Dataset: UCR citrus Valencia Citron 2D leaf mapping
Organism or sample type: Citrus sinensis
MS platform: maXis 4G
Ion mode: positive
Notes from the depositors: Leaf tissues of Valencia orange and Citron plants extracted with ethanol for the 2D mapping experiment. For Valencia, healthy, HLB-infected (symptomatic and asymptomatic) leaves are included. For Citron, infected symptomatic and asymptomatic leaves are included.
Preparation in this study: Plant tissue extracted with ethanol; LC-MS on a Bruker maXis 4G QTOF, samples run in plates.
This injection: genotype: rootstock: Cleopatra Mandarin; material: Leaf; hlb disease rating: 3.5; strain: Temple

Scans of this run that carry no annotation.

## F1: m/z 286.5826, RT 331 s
++++ > 50 %: 275.075
+++ 20–50 %: 229.086, 257.064, 266.071
++ 5–20 %: 90.977, 155.087, 171.092, 216.939, 227.063, 230.086, 234.894, 234.945, 235.013, 241.077, 257.015, 263.071, 266.717, 267.061, 271.029, 274.074, 277.090, 278.075

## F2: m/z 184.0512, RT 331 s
++++ > 50 %: 159.966, 161.036, 170.037, 182.051
+++ 20–50 %: 142.980, 173.042, 179.039
++ 5–20 %: 84.958, 96.989, 113.962, 120.026, 133.040, 134.863, 141.944, 152.026, 156.139, 161.012, 161.096, 161.188, 169.060, 181.949, 184.051

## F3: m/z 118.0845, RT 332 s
++++ > 50 %: 118.084
++ 5–20 %: 99.048

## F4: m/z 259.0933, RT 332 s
++++ > 50 %: 259.095
+++ 20–50 %: 252.948
++ 5–20 %: 118.961, 147.045, 158.997, 161.056, 200.919, 201.051, 205.054, 217.045, 227.065, 227.092, 229.046, 230.059, 230.924, 234.940, 235.082, 236.948, 244.068, 245.073, 253.944, 254.941

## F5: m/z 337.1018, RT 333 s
++++ > 50 %: 337.100
++ 5–20 %: 98.979, 101.056, 111.039, 116.991, 129.057, 181.097, 194.072, 203.023, 205.029, 206.107, 245.126, 261.023, 261.068, 262.063, 263.178, 279.073, 295.272, 298.969, 315.894, 319.397, 330.942

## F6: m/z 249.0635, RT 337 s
++++ > 50 %: 172.965, 188.021, 197.030, 230.041, 235.056, 238.062
+++ 20–50 %: 84.042, 146.980, 149.006, 167.014, 196.008, 204.013, 206.034, 209.117, 219.036, 229.022, 230.915, 231.779, 236.035, 237.018, 238.022, 241.939

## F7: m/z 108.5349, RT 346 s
++++ > 50 %: 86.005, 87.005
+++ 20–50 %: 86.989, 87.100

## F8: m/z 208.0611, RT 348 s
++++ > 50 %: 185.042, 194.051
+++ 20–50 %: 125.987, 174.986, 194.076, 197.057, 208.059
++ 5–20 %: 97.031, 102.966, 103.011, 115.015, 131.972, 144.001, 152.061, 167.003, 176.044, 176.961, 178.030, 181.065, 184.968, 185.935, 187.036

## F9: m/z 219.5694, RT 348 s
++++ > 50 %: 207.042
+++ 20–50 %: 206.058
++ 5–20 %: 116.998, 133.063, 152.020, 159.115, 169.978, 174.122, 175.055, 177.148, 178.090, 185.047, 194.053, 195.044, 197.051, 199.043, 200.032, 201.163, 204.216, 208.062, 215.027, 218.057

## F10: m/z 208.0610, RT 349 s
++++ > 50 %: 174.983, 185.044, 194.051, 208.063
+++ 20–50 %: 84.958, 125.983, 184.971, 197.053, 199.057, 199.083
++ 5–20 %: 105.057, 148.948, 156.088, 159.078, 162.005, 170.022, 176.045, 186.048, 186.965, 189.975, 198.927, 202.979

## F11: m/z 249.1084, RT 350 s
++++ > 50 %: 249.107
++ 5–20 %: 110.974, 149.090, 182.045, 195.052, 202.047, 213.167, 218.070, 219.035
+ ≤ 5 %: 111.036, 148.018, 218.180, 229.091

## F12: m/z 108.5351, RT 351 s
++++ > 50 %: 78.986, 90.902, 95.014, 96.008
+++ 20–50 %: 105.024

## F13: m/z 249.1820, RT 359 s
++++ > 50 %: 249.182
++ 5–20 %: 120.030, 166.983, 171.975, 191.942, 200.942, 202.045, 203.010, 207.978, 215.032, 226.950, 227.019, 229.063, 243.106
+ ≤ 5 %: 135.115, 227.969

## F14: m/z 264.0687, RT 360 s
++++ > 50 %: 226.033, 253.049
+++ 20–50 %: 98.988, 126.968, 184.034, 184.959, 189.054, 209.955, 210.876, 213.985, 216.970, 218.931, 220.213, 222.926, 224.140, 240.010, 241.062, 248.021, 250.062, 260.918, 261.045, 262.067

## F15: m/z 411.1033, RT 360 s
++++ > 50 %: 411.104
++ 5–20 %: 370.884, 381.044, 388.888, 402.086
+ ≤ 5 %: 120.082, 158.963, 202.037, 272.131, 302.026, 320.993, 325.869, 336.881, 343.068, 346.879, 350.919, 361.862, 368.864, 374.885, 378.014, 396.088, 409.197

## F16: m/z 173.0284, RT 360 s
++++ > 50 %: 150.011
+++ 20–50 %: 132.003, 149.942
++ 5–20 %: 97.992, 104.007, 122.019, 144.085, 156.962, 161.175, 162.003, 166.914, 173.028

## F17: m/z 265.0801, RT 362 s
++++ > 50 %: 265.083
++ 5–20 %: 151.014, 156.034, 180.995, 191.026, 212.034, 217.027, 241.029, 241.052, 242.082, 245.045, 247.171, 252.083, 253.064, 258.779, 263.120, 263.136
+ ≤ 5 %: 81.067, 144.980, 152.947, 188.004, 207.038

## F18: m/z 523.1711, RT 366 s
++++ > 50 %: 265.082
++ 5–20 %: 266.086, 281.077, 299.089
+ ≤ 5 %: 282.078, 283.093, 288.080, 399.119

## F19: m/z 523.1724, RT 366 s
++++ > 50 %: 265.082
+++ 20–50 %: 281.077
++ 5–20 %: 266.086, 299.089
+ ≤ 5 %: 282.079, 288.084, 296.077, 399.119, 400.130, 408.121

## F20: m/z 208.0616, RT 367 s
++++ > 50 %: 176.040, 208.063
+++ 20–50 %: 167.035, 185.043, 194.052
++ 5–20 %: 84.958, 124.999, 125.988, 139.043, 143.993, 148.021, 153.067, 155.034, 164.008, 167.207, 170.023, 174.041, 179.029, 186.028, 187.030, 193.019, 201.045

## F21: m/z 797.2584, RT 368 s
++++ > 50 %: 281.077
+++ 20–50 %: 299.087, 539.167
++ 5–20 %: 282.081, 536.161, 540.169
+ ≤ 5 %: 296.079, 300.092, 322.102, 416.122, 536.659

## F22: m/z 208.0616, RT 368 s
++++ > 50 %: 176.041, 185.046
+++ 20–50 %: 194.050, 208.060
++ 5–20 %: 130.039, 131.079, 142.052, 143.995, 148.041, 149.016, 153.039, 156.027, 163.036, 163.145, 167.035, 167.198, 174.036, 188.150, 194.077, 194.997, 199.058, 199.220

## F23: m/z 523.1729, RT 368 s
++++ > 50 %: 265.082
++ 5–20 %: 259.097, 260.103, 266.086, 281.077, 299.087
+ ≤ 5 %: 203.216, 261.100, 267.085, 282.079, 287.075, 288.085, 296.075, 313.058, 396.222, 416.114, 417.362, 498.477, 507.505, 521.658

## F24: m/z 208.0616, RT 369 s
++++ > 50 %: 176.040
+++ 20–50 %: 125.990, 185.044, 194.053, 208.061
++ 5–20 %: 84.960, 102.971, 125.040, 148.053, 158.028, 166.958, 175.023, 181.059, 185.022, 189.178, 195.044, 197.061, 199.075, 200.047, 204.007, 205.043, 206.067

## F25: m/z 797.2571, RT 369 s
++++ > 50 %: 281.076
+++ 20–50 %: 299.086, 539.168
++ 5–20 %: 282.080, 540.167
+ ≤ 5 %: 300.090, 322.101

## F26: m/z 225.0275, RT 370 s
++++ > 50 %: 141.013, 202.013, 211.015
+++ 20–50 %: 212.017, 213.996, 223.026
++ 5–20 %: 107.024, 116.048, 126.009, 138.038, 142.017, 146.011, 146.031, 186.087, 199.955, 203.010, 208.959, 211.967, 213.757, 214.025, 215.004, 221.011

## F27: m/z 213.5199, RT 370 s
++++ > 50 %: 141.014
+++ 20–50 %: 202.013, 211.019
++ 5–20 %: 74.929, 85.029, 118.001, 118.020, 125.988, 126.009, 138.027, 143.998, 154.005, 155.058, 157.068, 165.963, 186.105, 194.969, 195.169, 201.055, 201.990, 203.012, 212.019

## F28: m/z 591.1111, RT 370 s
++++ > 50 %: 333.020
+++ 20–50 %: 334.022, 335.018
++ 5–20 %: 281.079, 299.088, 337.103
+ ≤ 5 %: 137.065, 205.214, 265.057, 321.979, 332.960, 336.017, 350.870, 353.006, 372.042, 436.735, 443.087, 459.058, 459.549, 460.065, 460.562, 505.811

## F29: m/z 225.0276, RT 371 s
++++ > 50 %: 141.013, 202.010, 211.017
+++ 20–50 %: 214.020, 225.028
++ 5–20 %: 126.006, 138.034, 140.989, 142.017, 146.026, 152.998, 154.003, 158.964, 174.996, 193.082, 201.944, 203.012, 203.185, 205.176, 209.013, 212.018, 223.030

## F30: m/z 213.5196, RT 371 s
++++ > 50 %: 141.013
+++ 20–50 %: 202.011, 211.000
++ 5–20 %: 140.032, 142.013, 146.026, 154.002, 165.975, 175.928, 185.072, 187.080, 190.046, 193.134, 198.110, 202.178, 210.960
+ ≤ 5 %: 125.988, 143.995, 171.969, 186.967, 189.998, 193.943
